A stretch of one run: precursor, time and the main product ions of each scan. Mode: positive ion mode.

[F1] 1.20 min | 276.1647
              No.              Mass    norm. int. [%]
                1          234.9568               100
                2          198.9365                30
                3          252.9686                18
                4          216.9483                14
                5          235.9564                 8
                6          180.9274                 7
                7          236.9523                 7
                8          200.9409                 6
                9          208.9344                 5

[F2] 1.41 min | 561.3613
              No.              Mass    norm. int. [%]
                1          561.3621               100
                2          243.1380                62
                3          201.1297                53
                4          319.2362                35
                5          443.2513                14
                6          401.2426                 8
                7          244.1420                 7
                8          165.1110                 6
                9          202.1350                 6
               10          144.1095                 5
               11          320.2401                 5
               12          444.2585                 5
               13          361.2442                 4
               14          559.3240                 3
               15          283.1303                 3
               16          183.1176                 3
               17          239.1287                 3

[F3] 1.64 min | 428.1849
              No.              Mass    norm. int. [%]
                1          346.1414               100
                2          329.1153                36
                3          287.1065                25
                4          200.0790                21
                5          347.1473                18
                6          428.1859                14
                7          182.0695                11
                8          328.1321                11
                9          330.1215                11
               10          217.1059                11
               11          183.1189                 9
               12          207.0808                 9
               13          199.0937                 7
               14          299.1369                 6
               15          154.0750                 6
               16          265.1546                 5
               17          369.1473                 5
               18          348.1431                 5
               19          201.0897                 5
               20          229.1564                 5
               21          181.1039                 4

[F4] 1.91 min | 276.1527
              No.              Mass    norm. int. [%]
                1          234.9558               100
                2          198.9350                32
                3          216.9472                21
                4          252.9669                20
                5          235.9554                 8
                6          199.9358                 6
                7          236.9517                 6
                8          218.9379                 5
                9          208.9290                 4

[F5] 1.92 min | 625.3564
              No.              Mass    norm. int. [%]
                1          622.0287               100
                2          625.3531                44
                3          623.0313                26
                4          540.0051                13
                5          623.3307                11
                6          477.9857                 6
                7          558.0125                 5
                8          393.9691                 5
                9          475.9901                 5

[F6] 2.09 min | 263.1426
              No.              Mass    norm. int. [%]
                1          181.1023               100
                2          206.0876                19
                3          219.0957                 9
                4          182.1021                 7
                5          247.0892                 6
                6          167.0699                 6
                7          205.0807                 5
                8          207.0927                 5
                9          183.1175                 4

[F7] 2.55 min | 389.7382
              No.              Mass    norm. int. [%]
                1          287.1545               100
                2          229.1595                46
                3          304.1808                45
                4          288.1580                28
                5          228.1066                25
                6          368.2315                23
                7          219.1558                19
                8          245.1349                12
                9          385.2509                11
               10          270.1328                10
               11          185.1067                10
               12          247.1509                 9
               13          255.1505                 8
               14          336.9156                 8
               15          157.1179                 7
               16          369.2336                 7
               17          282.1618                 7
               18          209.1454                 6
               19          230.1631                 6
               20          322.1893                 6
               21          386.2402                 6
               22          343.1750                 5
               23          305.1750                 5
               24          354.8862                 5
               25          217.1395                 5
               26          262.1625                 5

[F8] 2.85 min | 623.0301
              No.              Mass    norm. int. [%]
                1          623.0325               100
                2          540.0082                86
                3          477.9940                35
                4          331.9569                35
                5          475.9951                27
                6          558.0205                27
                7          393.9741                26
                8          455.9907                23
                9          413.9804                20
               10          415.9780                16
               11          245.9440                15
               12          351.9628                14
               13          289.9470                13
               14          287.9527                12
               15          329.9631                12
               16          247.9378                11
               17          269.9448                10
               18          541.0071                 9
               19          267.9486                 8
               20          457.9901                 8
               21          290.9337                 8
               22          391.9786                 8
               23          291.9458                 8
               24          352.9518                 7
               25          246.9317                 7
               26          333.9513                 7
               27          373.9725                 6
               28          353.9562                 6

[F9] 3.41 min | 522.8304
              No.              Mass    norm. int. [%]
                1          513.8191               100
                2          514.3188                77
                3          482.8026                28
                4          514.8244                22
                5          505.3098                22
                6          483.3038                16
                7          496.3134                 9
                8          492.3040                 9
                9          499.8208                 8
               10          167.1264                 7
               11          521.3064                 7
               12          486.3007                 7
               13          495.8063                 7
               14          500.3211                 7
               15          463.2988                 7
               16          491.8113                 7
               17          504.8158                 7
               18          308.1973                 5
               19          195.1172                 5
               20          462.3059                 5
               21          483.8045                 4

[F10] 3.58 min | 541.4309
              No.              Mass    norm. int. [%]
                1          367.2935               100
                2          349.2853                27
                3          368.2966                16
                4          350.2888                 8
                5          331.2743                 7
                6          523.4193                 7

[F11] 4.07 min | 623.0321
              No.              Mass    norm. int. [%]
                1          623.0341               100
                2          540.0072                81
                3          393.9717                36
                4          477.9889                34
                5          558.0153                28
                6          475.9904                26
                7          331.9580                25
                8          415.9732                24
                9          455.9883                22
               10          413.9790                22
               11          541.0076                19
               12          351.9603                17
               13          287.9524                16
               14          289.9481                15
               15          395.9690                12
               16          269.9456                11
               17          329.9642                11
               18          411.9724                10
               19          229.9297                10
               20          290.9356                10
               21          391.9794                 9
               22          457.9831                 9
               23          349.9700                 8
               24          311.9525                 8
               25          291.9460                 8
               26          333.9554                 8
               27          353.9604                 8
               28          373.9693                 8

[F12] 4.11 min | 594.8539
              No.              Mass    norm. int. [%]
                1          594.8605               100
                2          573.3502                10
                3          572.8554                 8
                4          551.3380                 7
                5          586.3505                 6
                6          564.3342                 5
                7          585.8498                 5
                8          551.8359                 3
                9          574.3609                 3
               10          502.3065                 3
               11          581.3626                 3
               12          564.8432                 3
               13          586.8514                 3
               14          475.2831                 2

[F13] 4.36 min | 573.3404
              No.              Mass    norm. int. [%]
                1          573.3362               100
                2          550.8189                20
                3          551.3209                17
                4          563.8328                12
                5          301.1766                 9
                6          551.8188                 9
                7          564.3187                 8
                8          430.7643                 8
                9          542.3274                 6
               10          337.1987                 6
               11          558.8391                 6
               12          350.7028                 6
               13          345.7213                 5
               14          393.2313                 5
               15          528.3254                 5
               16          431.2420                 5
               17          167.1269                 5
               18          549.8254                 5
               19          564.8407                 5
               20          499.3055                 5
               21          301.6696                 5
               22          559.3364                 5
               23          289.1711                 4
               24          338.6900                 4
               25          303.1592                 4
               26          402.2533                 4

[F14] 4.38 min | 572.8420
              No.              Mass    norm. int. [%]
                1          572.8337               100
                2          550.8276                16
                3          301.1742                14
                4          551.3281                 9
                5          563.8235                 8
                6          541.8149                 7
                7          393.2398                 6
                8          345.7169                 5
                9          289.1690                 5
               10          499.3114                 5
               11          564.3318                 4
               12          336.6915                 4
               13          338.6881                 4
               14          339.6966                 4
               15          564.8356                 4
               16          337.1954                 4
               17          551.8330                 4
               18          408.2365                 3
               19          415.7471                 3
               20          542.3199                 3
               21          451.7873                 3
               22          301.6766                 3
               23          457.7712                 3
               24          402.2616                 3
               25          487.2798                 3
               26          368.2245                 3
               27          396.2404                 3
               28          452.7876                 3

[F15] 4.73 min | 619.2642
              No.              Mass    norm. int. [%]
                1          348.1140               100
                2          463.1375                72
                3          540.0082                66
                4          277.0760                56
                5          350.1100                44
                6          376.1081                35
                7          619.2618                31
                8          331.9561                31
                9          393.9744                27
               10          349.1131                25
               11          455.9886                24
               12          475.9931                23
               13          477.9864                22
               14          465.1307                21
               15          435.1387                19
               16          558.0159                18
               17          464.1440                14
               18          413.9773                13
               19          278.0819                13
               20          279.0739                12
               21          289.9463                11
               22          222.0387                11
               23          415.9780                10
               24          481.1467                10
               25          309.9556                 9
               26          351.9638                 9
               27          378.1017                 9
               28          269.9394                 9

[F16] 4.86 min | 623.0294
              No.              Mass    norm. int. [%]
                1          623.0330               100
                2          540.0021                82
                3          477.9821                44
                4          393.9666                39
                5          558.0098                38
                6          475.9919                29
                7          351.9567                29
                8          455.9883                28
                9          331.9539                27
               10          287.9482                24
               11          415.9705                22
               12          413.9785                20
               13          274.9338                18
               14          269.9397                18
               15          540.9987                14
               16          329.9649                13
               17          289.9429                13
               18          349.9631                13
               19          352.9432                12
               20          285.9536                12
               21          247.9353                10
               22          245.9385                10
               23          457.9798                10
               24          391.9686                 9
               25          373.9678                 9
               26          229.9212                 9
               27          291.9428                 9
               28          333.9410                 9

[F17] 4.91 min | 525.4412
              No.              Mass    norm. int. [%]
                1          369.3086               100
                2          351.2995                97
                3          370.3112                34
                4          352.2998                33
                5          333.2886                28
                6          507.4213                15
                7          305.2937                 7
                8          508.4251                 6
                9          334.2930                 6
               10          309.2934                 5
               11          194.1671                 5
               12          371.3136                 4

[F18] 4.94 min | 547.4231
              No.              Mass    norm. int. [%]
                1          391.2867               100
                2          409.2988                91
                3          461.1929                81
                4          392.2955                29
                5          443.1764                28
                6          320.2528                17
                7          210.9723                16
                8          410.2995                16
                9          293.1914                15
               10          462.1892                14
               11          136.9398                13
               12          479.2079                13
               13          228.9877                13
               14          504.2252                13
               15          375.2572                 9

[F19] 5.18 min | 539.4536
              No.              Mass    norm. int. [%]
                1          383.3256               100
                2          365.3152                84
                3          384.3285                24
                4          366.3178                22
                5          347.3060                21
                6          521.4390                12
                7          385.3311                 6
                8          319.3107                 5
                9          323.3042                 5
               10          522.4410                 5
               11          348.3084                 5

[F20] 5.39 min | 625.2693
              No.              Mass    norm. int. [%]
                1          622.0281               100
                2          623.0291                22
                3          540.0040                12
                4          477.9875                 7
                5          393.9705                 7
                6          625.2671                 6
                7          558.0156                 4

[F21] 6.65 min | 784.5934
              No.              Mass    norm. int. [%]
                1          184.0799               100
                2          784.5882                20
                3          601.5172                 7
                4          208.0049                 5

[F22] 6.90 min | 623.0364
              No.              Mass    norm. int. [%]
                1          623.0349               100
                2          540.0038                73
                3          393.9679                43
                4          475.9949                38
                5          477.9901                31
                6          558.0125                30
                7          331.9532                27
                8          413.9717                23
                9          415.9742                22
               10          455.9881                21
               11          289.9431                17
               12          287.9508                17
               13          269.9388                17
               14          351.9592                15
               15          329.9594                15
               16          267.9425                14
               17          245.9418                13
               18          311.2927                12
               19          290.9310                12
               20          311.9502                11
               21          292.9319                10
               22          340.3582                10
               23          411.9832                 9
               24          395.9730                 8
               25          541.0023                 8
               26          243.9460                 8
               27          248.9802                 8
               28          353.9637                 8

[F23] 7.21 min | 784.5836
              No.              Mass    norm. int. [%]
                1          184.0803               100
                2          784.5889                22
                3          208.0040                13
                4          185.0823                 9
                5          597.4797                 6
                6          782.5113                 5
                7          575.5043                 5

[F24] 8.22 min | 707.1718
              No.              Mass    norm. int. [%]
                1          707.1718               100
                2          705.4826                 3

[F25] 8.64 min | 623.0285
              No.              Mass    norm. int. [%]
                1          340.3607               100
                2          311.2972                92
                3          623.0303                77
                4          540.0042                58
                5          619.7495                37
                6          393.9790                37
                7          620.1047                28
                8          477.9861                24
                9          341.3723                23
               10          475.9944                22
               11          445.7835                22
               12          455.9944                22
               13          413.9769                21

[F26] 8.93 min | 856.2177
              No.              Mass    norm. int. [%]
                1          856.2094               100
                2          854.2257                 6
                3          853.5560                 5

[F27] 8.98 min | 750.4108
              No.              Mass    norm. int. [%]
                1          709.3792               100
                2          711.3791                54
                3          710.3862                49
                4          712.3860                18
                5          693.3476                 8
                6          746.8314                 7
                7          746.1675                 6
                8          694.3427                 6
                9          695.3479                 6
               10          746.4858                 5

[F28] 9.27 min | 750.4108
              No.              Mass    norm. int. [%]
                1          709.3812               100
                2          711.3827                58
                3          710.3848                52
                4          712.3819                14
                5          693.3527                12
                6          694.3539                 7
                7          695.3543                 5

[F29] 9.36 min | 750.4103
              No.              Mass    norm. int. [%]
                1          709.3811               100
                2          711.3802                49
                3          710.3834                39
                4          712.3820                12
                5          693.3499                 9
                6          695.3483                 4

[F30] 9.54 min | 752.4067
              No.              Mass    norm. int. [%]
                1          709.3796               100
                2          711.3812                48
                3          710.3834                30
                4          712.3783                19
                5          693.3480                 6
                6          695.3470                 4
                7          713.3843                 4

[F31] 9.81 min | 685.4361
              No.              Mass    norm. int. [%]
                1          685.4445               100

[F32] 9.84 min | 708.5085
              No.              Mass    norm. int. [%]
                1          663.4612               100
                2          495.2696                96
                3          607.3950                78
                4          551.3305                67
                5          664.4655                42
                6          496.2697                42
                7          439.2057                41
                8          552.3334                38
                9          608.3986                37
               10          383.1436                21
               11          609.4055                13
               12          440.2095                10
               13          705.4813                 7
               14          665.4664                 6
               15          553.3325                 5
               16          497.2823                 4

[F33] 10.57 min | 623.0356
              No.              Mass    norm. int. [%]
                1          540.0078               100
                2          623.0310                71
                3          311.2968                66
                4          340.3536                60
                5          393.9719                34
                6          477.9861                34
                7          455.9915                33
                8          331.9592                30
                9          341.3596                21

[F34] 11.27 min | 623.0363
              No.              Mass    norm. int. [%]
                1          623.0332               100
                2          540.0073                96
                3          558.0164                41
                4          331.9552                37
                5          475.9924                37
                6          477.9904                32
                7          393.9699                31
                8          455.9877                24
                9          413.9773                20
               10          289.9467                18
               11          287.9502                17
               12          415.9738                17
               13          290.9288                16
               14          309.9534                16
               15          351.9636                16
               16          291.9408                15
               17          267.9435                15
               18          245.9390                15
               19          269.9384                14
               20          541.0052                13
               21          243.9411                11
               22          349.9659                11
               23          478.9822                11
               24          333.9507                11
               25          373.9638                10
               26          311.9483                10
               27          329.9648                10
               28          353.9528                 9

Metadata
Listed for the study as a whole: Streptomyces cattleya RLe1, Streptomyces mobaraensis RLe3, Streptomyces albospinus RLe7, Streptomyces lividans RLe9
Acquired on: micrOTOF-Q II
Study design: Endophytic Streptomyces, Kitasatospora and Coniochaeta strains from Lychnophora ericoides were grown alone and in pairwise co-cultures on solid medium. Extracts were analysed by LC-MS/MS and molecular networking to find metabolites induced by microbial interaction.
Sample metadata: time: 96 hours; medium: solid medium
Data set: Lychnophora ericoides Endophytes Coculture 02
